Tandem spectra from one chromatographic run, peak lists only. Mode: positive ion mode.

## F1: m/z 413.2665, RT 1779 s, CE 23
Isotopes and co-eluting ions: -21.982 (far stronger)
strong (>30%): 413.2658
medium (5-30%): 54.1937 74.2399 78.4212 85.7773 114.7605 124.1696 126.8123 153.6791 169.0749 337.3398

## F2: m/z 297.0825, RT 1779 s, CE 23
strong (>30%): 60.0863 64.3686 66.4038 76.2766 80.4110 93.2287 99.9702 100.4265 138.4627 191.5216

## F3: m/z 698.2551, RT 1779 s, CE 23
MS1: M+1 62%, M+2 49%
strong (>30%): 170.1777 221.0845 239.0949 295.1033 319.0769 356.8913 369.1231 380.8460 405.4409 475.6816 521.8607 539.2465 545.2335

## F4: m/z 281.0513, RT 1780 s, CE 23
strong (>30%): 86.9539 98.8996 263.3035 281.0513

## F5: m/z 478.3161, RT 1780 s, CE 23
strong (>30%): 56.0128 131.1387 151.8418 250.9196 260.0635 353.0344 356.0648 380.6539 418.6791 469.9967

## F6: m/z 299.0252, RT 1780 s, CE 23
strong (>30%): 51.5152 53.8034 64.3043 72.2599 77.3824 77.7026 78.2511 91.2085 109.1508 112.5323 144.6040 180.5958 181.7239 196.3019 259.2825

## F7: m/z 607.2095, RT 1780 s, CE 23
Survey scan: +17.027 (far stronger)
strong (>30%): 75.3723 81.3508 115.0279 153.3226 168.7225 169.0043 179.6973 391.6921

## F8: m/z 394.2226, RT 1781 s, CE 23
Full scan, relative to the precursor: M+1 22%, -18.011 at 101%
strong (>30%): 66.9504 88.9786 152.0459 188.1595 226.2141 240.9075

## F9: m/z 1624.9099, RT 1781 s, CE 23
strong (>30%): 580.7692 1130.3802 1362.3506

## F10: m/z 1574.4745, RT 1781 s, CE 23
strong (>30%): 177.7095 181.0452 202.0885 276.5398 331.2914 349.2787 414.7867 925.4993 1214.1709 1441.4844

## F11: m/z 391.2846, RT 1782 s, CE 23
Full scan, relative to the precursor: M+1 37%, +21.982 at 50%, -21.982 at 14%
strong (>30%): 74.9689 210.8131 261.2373 282.3505 344.9177

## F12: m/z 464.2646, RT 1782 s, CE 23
strong (>30%): 66.0500 90.0079 147.9603 207.2620 235.9985 293.1148 420.8456

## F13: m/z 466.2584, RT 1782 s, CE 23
strong (>30%): 88.0330 129.9391 192.2118 208.9008 379.7026 396.3549

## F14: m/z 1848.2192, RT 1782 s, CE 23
strong (>30%): 180.3515 210.1895 324.6152 432.8796 590.4530 624.7936 1643.7079

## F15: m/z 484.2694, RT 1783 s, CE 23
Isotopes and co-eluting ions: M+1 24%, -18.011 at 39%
strong (>30%): 60.9455 163.2008 209.1185 355.6634 416.2401 484.2758

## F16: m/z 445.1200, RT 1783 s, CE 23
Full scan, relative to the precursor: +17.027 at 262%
strong (>30%): 77.0377 167.0272 197.8413 246.2957 259.1860 298.9201 359.0276 439.2597

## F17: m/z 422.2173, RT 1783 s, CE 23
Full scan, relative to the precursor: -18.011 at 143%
strong (>30%): 59.0469 88.9781 113.8882 183.8353 234.1131 248.7931 266.3322 302.8979

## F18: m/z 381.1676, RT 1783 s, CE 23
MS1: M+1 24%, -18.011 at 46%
strong (>30%): 381.1678
medium (5-30%): 51.2207 61.9302 75.4549 87.4664 178.2608 188.6413 259.4801 264.8156

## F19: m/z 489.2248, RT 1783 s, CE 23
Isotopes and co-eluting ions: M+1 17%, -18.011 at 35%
strong (>30%): 489.2233
medium (5-30%): 125.1047 382.1792 418.9956 421.9779

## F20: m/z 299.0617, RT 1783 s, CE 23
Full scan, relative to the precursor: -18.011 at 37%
strong (>30%): 65.0307 72.0921 199.9944 225.1260 243.9377 299.0614

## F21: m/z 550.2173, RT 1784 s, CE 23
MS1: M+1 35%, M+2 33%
strong (>30%): 88.1097 117.1349 168.0231 240.9850 261.7152 445.3077 505.4601

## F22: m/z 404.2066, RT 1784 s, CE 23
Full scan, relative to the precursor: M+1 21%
strong (>30%): 131.8703 219.9281 231.1719 259.3092 290.8882 379.3610 383.6693

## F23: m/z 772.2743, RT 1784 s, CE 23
strong (>30%): 88.9782 205.8027 212.7577 290.2671 747.3819

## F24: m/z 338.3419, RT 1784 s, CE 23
strong (>30%): 55.4970 73.8351 77.5698 77.6727 82.9000 88.5353 188.2932 338.3417

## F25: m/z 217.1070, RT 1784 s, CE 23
strong (>30%): 217.1067
medium (5-30%): 53.0579 73.1077 95.8763 121.0375 145.1060 155.0704

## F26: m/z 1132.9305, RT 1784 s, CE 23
strong (>30%): 143.9669 160.9817 366.1669 391.3251 432.8582 438.9156 460.0139 497.1050 686.2039

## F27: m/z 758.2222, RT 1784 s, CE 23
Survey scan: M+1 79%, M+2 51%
strong (>30%): 299.0617 355.0701 359.0286 415.0360 429.0887 503.1069
medium (5-30%): 149.0450 167.0556 221.0844 225.0430 239.0952 281.0506 295.1035 341.0180 758.2195
weak (<5%): 80.9481 114.9155

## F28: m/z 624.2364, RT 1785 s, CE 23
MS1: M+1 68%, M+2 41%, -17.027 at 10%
strong (>30%): 87.0469 112.9035 139.8304 295.1029 368.8834 534.7962

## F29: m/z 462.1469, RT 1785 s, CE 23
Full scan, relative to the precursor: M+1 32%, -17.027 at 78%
strong (>30%): 55.5807 59.1231 66.3455 74.6846 86.0234 103.2048 113.6123 115.6472 119.3625 180.8334 204.4462 256.6825 344.7299

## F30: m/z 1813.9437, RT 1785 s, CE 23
strong (>30%): 201.1741 249.0946 277.6317 325.3785 339.2110 431.3821 850.2026 941.8813

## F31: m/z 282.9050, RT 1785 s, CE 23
strong (>30%): 56.0853 102.9846 115.9130 155.0962

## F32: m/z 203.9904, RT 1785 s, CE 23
strong (>30%): 203.9907
medium (5-30%): 50.0402 53.0482 126.1237 143.9815

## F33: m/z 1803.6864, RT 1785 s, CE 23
strong (>30%): 153.1932 194.4478 203.1816 211.6980 238.5494 263.9786 271.7640 286.7350 310.8955 330.5131 437.3812 789.9413 1103.5192 1248.7988 1742.9568

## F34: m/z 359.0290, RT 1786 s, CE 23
strong (>30%): 55.3481 73.3840 83.7695 128.2865 220.1881 220.7522

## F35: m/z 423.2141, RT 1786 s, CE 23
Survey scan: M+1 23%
strong (>30%): 423.2136
medium (5-30%): 82.9599 98.9109 238.9043 407.9236

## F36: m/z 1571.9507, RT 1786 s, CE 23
strong (>30%): 156.7296 202.0885 212.6267 338.1938 422.1609

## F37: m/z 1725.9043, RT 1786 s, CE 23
strong (>30%): 151.9684 188.4736 236.2527 258.9049 375.8034 465.7654 536.5667 1623.9667

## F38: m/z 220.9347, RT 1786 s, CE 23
strong (>30%): 90.9767
medium (5-30%): 70.0832 113.8488

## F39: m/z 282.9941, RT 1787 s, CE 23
strong (>30%): 97.8694 103.8679 123.1015 233.0843

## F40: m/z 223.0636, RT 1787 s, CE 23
strong (>30%): 223.0637
medium (5-30%): 65.9424 65.9959 132.9878 140.9049 143.0665

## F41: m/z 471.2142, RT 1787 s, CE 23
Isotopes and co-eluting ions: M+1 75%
strong (>30%): 202.0656 471.2154
medium (5-30%): 104.9706 361.9424

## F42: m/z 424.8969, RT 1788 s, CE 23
strong (>30%): 93.8735 94.8647 106.1195 234.0310

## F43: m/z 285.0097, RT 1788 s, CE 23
strong (>30%): 63.8843 154.9613 199.7666

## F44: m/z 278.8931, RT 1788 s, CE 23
strong (>30%): 70.8837 115.0156 265.8612

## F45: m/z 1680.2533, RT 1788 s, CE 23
strong (>30%): 216.6315 299.3481 414.4798 1322.8407 1384.0366

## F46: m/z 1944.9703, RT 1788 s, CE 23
strong (>30%): 161.9425 222.5121 1077.6810 1425.7615

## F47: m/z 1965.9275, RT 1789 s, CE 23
strong (>30%): 213.2986 264.1004 284.5726 292.9765 320.8114 453.5595 549.3450 960.0031

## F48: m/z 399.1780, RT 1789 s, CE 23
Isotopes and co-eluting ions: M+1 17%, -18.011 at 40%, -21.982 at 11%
strong (>30%): 399.1778
weak (<5%): 132.9656 181.0751 272.1010

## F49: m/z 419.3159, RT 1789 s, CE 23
strong (>30%): 90.9767 110.8603 282.9061 286.7317 395.4192

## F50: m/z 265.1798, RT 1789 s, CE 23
strong (>30%): 77.9790 84.0237 265.1798
medium (5-30%): 234.1587

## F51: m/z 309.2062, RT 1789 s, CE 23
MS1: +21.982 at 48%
strong (>30%): 55.0565 59.0308 122.8730 128.0439 205.0237

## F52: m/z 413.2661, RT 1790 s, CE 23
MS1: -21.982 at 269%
strong (>30%): 413.2652
medium (5-30%): 64.0841 65.5310 66.3755 81.3007 155.4834 223.4431

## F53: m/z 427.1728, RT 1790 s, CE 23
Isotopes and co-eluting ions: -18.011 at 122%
strong (>30%): 427.1729
medium (5-30%): 57.9449 230.9419 241.0055 288.8030

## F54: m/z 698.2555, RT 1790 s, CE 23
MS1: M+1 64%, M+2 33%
strong (>30%): 88.9779 219.1796 239.0950 247.1989 262.8907 266.7267 295.1040 327.0758 369.1209 453.0969 625.6604 657.1039

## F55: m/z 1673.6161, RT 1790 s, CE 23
strong (>30%): 204.8291 289.1254 336.5528 349.8759 635.5071 1215.5697 1427.9630

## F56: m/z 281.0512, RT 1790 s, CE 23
strong (>30%): 60.0503 88.9783 231.0636 281.0517
medium (5-30%): 50.0115 86.9972 120.8593

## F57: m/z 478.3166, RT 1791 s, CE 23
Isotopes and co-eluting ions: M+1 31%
strong (>30%): 69.8861 72.9915 135.8354 140.8555 164.1319 201.2019 351.6548

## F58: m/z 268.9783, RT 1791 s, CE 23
strong (>30%): 53.6229 59.1905 75.1048 81.9801 82.6845

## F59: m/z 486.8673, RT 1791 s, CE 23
strong (>30%): 55.0190 70.8918 114.0611 157.9427 189.1468 200.0497 240.9949 340.4102 382.4350 404.9034

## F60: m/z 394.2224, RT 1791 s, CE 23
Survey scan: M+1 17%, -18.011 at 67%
strong (>30%): 52.0816 82.0589 88.9778 90.0338 213.8571 239.8268 277.2392 302.7858 305.3197 340.2189

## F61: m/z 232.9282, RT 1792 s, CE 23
strong (>30%): 57.9147 88.9781 98.0214 125.8634 125.9832 195.1808 227.2612

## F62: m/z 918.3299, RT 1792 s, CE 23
strong (>30%): 174.7002 183.1846 281.6063 553.1549

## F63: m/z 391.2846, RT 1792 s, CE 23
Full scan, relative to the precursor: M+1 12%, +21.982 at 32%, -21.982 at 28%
strong (>30%): 60.0665 174.0931 195.2290 252.2600 292.6897 322.2993 382.2644

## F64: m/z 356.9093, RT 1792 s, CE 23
strong (>30%): 117.0011 286.0098 287.0067

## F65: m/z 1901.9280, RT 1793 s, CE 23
strong (>30%): 167.3351 167.4903 202.0886 282.1938 303.4217 447.4798 608.6337 688.1194 1567.1497

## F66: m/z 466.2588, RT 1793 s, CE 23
strong (>30%): 92.0166 131.9941 180.8262 230.9544 314.2346 331.7227 446.3114 452.4833

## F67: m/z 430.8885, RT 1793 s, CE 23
strong (>30%): 50.9278 101.0646 360.0290 361.0278

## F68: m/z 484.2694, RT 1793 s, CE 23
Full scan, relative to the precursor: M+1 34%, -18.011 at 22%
strong (>30%): 58.0428 227.2371 338.8033 382.8981 467.3560 484.2745

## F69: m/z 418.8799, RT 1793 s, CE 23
strong (>30%): 78.1061 138.1687 139.9756 171.8874 190.0143 202.0888 410.1837

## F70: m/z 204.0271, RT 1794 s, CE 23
strong (>30%): 204.0268
medium (5-30%): 49.0547 202.0657

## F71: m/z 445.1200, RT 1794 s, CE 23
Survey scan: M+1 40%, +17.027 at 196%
strong (>30%): 51.0031 59.0875 153.8262 359.0294 437.7354

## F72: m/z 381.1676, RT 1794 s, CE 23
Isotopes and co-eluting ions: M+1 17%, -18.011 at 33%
strong (>30%): 381.1678
medium (5-30%): 110.0989 317.1696 332.3205

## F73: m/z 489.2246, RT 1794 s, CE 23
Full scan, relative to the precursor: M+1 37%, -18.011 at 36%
strong (>30%): 489.2248
medium (5-30%): 69.1001 91.0497 328.0223

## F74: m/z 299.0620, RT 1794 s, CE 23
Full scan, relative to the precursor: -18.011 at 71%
strong (>30%): 142.9144 216.8628 225.1277 281.0912

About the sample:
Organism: Homo sapiens
Acquired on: Thermo Orbitrap Exploris 240
Sample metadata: strain: HFF-hTERT fibroblasts; material: cultured fibroblast cells; treatment: mock infection; time: 24 hours post infection; sample source: Primary human fibroblast cells (HFF)
Title: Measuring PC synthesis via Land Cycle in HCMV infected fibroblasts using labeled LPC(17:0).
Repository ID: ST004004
